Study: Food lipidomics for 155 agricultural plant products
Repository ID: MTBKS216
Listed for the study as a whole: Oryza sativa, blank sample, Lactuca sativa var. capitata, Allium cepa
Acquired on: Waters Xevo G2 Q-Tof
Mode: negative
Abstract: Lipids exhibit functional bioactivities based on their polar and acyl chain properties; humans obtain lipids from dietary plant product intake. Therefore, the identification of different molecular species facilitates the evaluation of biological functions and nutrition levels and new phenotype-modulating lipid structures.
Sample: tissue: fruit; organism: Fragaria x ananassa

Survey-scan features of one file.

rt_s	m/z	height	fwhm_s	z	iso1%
809	318.723	1.3e2	4	-	-
809	168.885	1.5e2	1	-	-
809	107.024	1.4e2	1	-	-
810	322.715	4.3e2	1	-	-
810	142.042	2.1e2	2	-	-
810	303.942	1.0e2	3	-	-
810	219.844	4.5e2	11	-	-
810	162.841	1.8e2	3	-	-
810	119.024	1.6e2	4	-	-
810	130.042	3.2e2	2	-	-
810	182.839	2.2e2	2	-	-
810	189.857	1.6e2	5	-	-
810	106.042	1.1e2	2	-	-
811	180.927	4.2e2	1	-	-
811	197.812	2.1e2	2	-	-
812	180.917	4.4e2	2	-	-
812	221.844	3.9e2	5	-	-
812	148.055	1.2e2	2	-	-
813	162.836	2.1e2	2	-	-
813	143.864	1.2e2	2	-	-
813	132.870	2.4e2	1	-	-
813	136.864	1.9e2	1	-	-
813	232.762	1.2e2	2	-	-
813	174.963	9.1e1	2	-	-
813	187.864	3.3e2	4	-	-
813	144.880	2.2e2	2	-	-
813	115.004	1.6e2	3	-	-
814	276.740	1.8e2	2	-	-
814	107.025	1.7e2	2	-	-
814	160.843	2.4e2	3	-	-
814	136.053	2.0e2	2	-	-
814	146.961	1.8e2	2	-	-
814	121.041	1.4e2	3	-	-
814	180.921	2.9e2	4	-	-
814	174.956	2.8e2	4	-	-
814	259.814	1.2e2	2	-	-
815	168.885	1.2e2	2	-	-
815	178.976	2.7e2	2	-	-
815	133.010	2.4e2	2	-	-
815	182.915	1.2e2	2	-	-
815	322.714	3.3e2	2	-	-
815	121.043	1.9e2	2	-	-
816	252.993	2.1e2	2	-	-
816	180.923	2.4e2	4	-	-
816	195.804	2.0e2	2	-	-
816	136.862	1.6e2	2	-	-
816	182.843	1.2e2	2	-	-
817	195.818	2.3e2	2	-	-
817	257.821	1.3e2	2	-	-
817	141.865	1.4e2	2	-	-
817	132.869	4.9e2	4	-	-
817	133.015	2.0e2	2	-	-
818	107.024	2.5e2	2	-	-
818	324.708	1.0e2	3	-	-
818	187.862	2.3e2	3	-	-
818	100.936	1.4e2	1	-	-
819	160.842	1.8e2	2	-	-
819	197.808	2.7e2	4	-	-
819	206.971	1.3e2	3	-	-
819	106.041	1.1e2	6	-	-
820	144.881	9.5e1	2	-	-
820	320.713	3.7e2	5	-	-
820	272.057	1.9e2	2	-	-
820	162.836	1.7e2	3	-	-
820	261.889	1.8e2	3	-	-
820	134.863	5.0e2	3	-	-
820	132.867	3.4e2	4	-	-
820	178.977	2.9e2	2	-	-
820	187.856	2.2e2	3	-	-
821	160.838	2.1e2	2	-	-
821	189.858	1.8e2	3	-	-
821	102.947	1.4e2	3	-	-
821	210.950	4.2e2	1	-	-
821	142.880	1.2e2	4	-	-
821	320.720	2.7e2	2	-	-
822	137.010	3.4e2	2	-	-
822	324.716	1.6e2	5	-	-
822	195.808	2.6e2	2	-	-
822	136.051	2.9e2	3	-	-
822	133.014	2.6e2	4	-	-
822	174.954	1.8e2	4	-	-
823	180.924	2.6e2	3	-	-
824	322.715	3.7e2	8	-	-
824	136.862	2.2e2	2	-	-
824	160.843	2.2e2	5	-	-
824	280.737	8.9e1	2	-	-
825	134.034	1.7e2	3	-	-
825	162.838	1.4e2	2	-	-
825	195.810	2.6e2	4	-	-
825	182.921	1.7e2	2	-	-
825	187.861	2.9e2	1	-	-
825	263.889	1.7e2	3	-	-
825	169.875	2.6e2	1	-	-
825	303.942	1.3e2	2	-	-
826	142.880	2.6e2	3	-	-
826	130.041	2.0e2	2	-	-
826	148.050	1.4e2	2	-	-
826	116.024	1.5e2	3	-	-
827	189.859	2.6e2	4	-	-
827	191.016	1.3e2	2	-	-
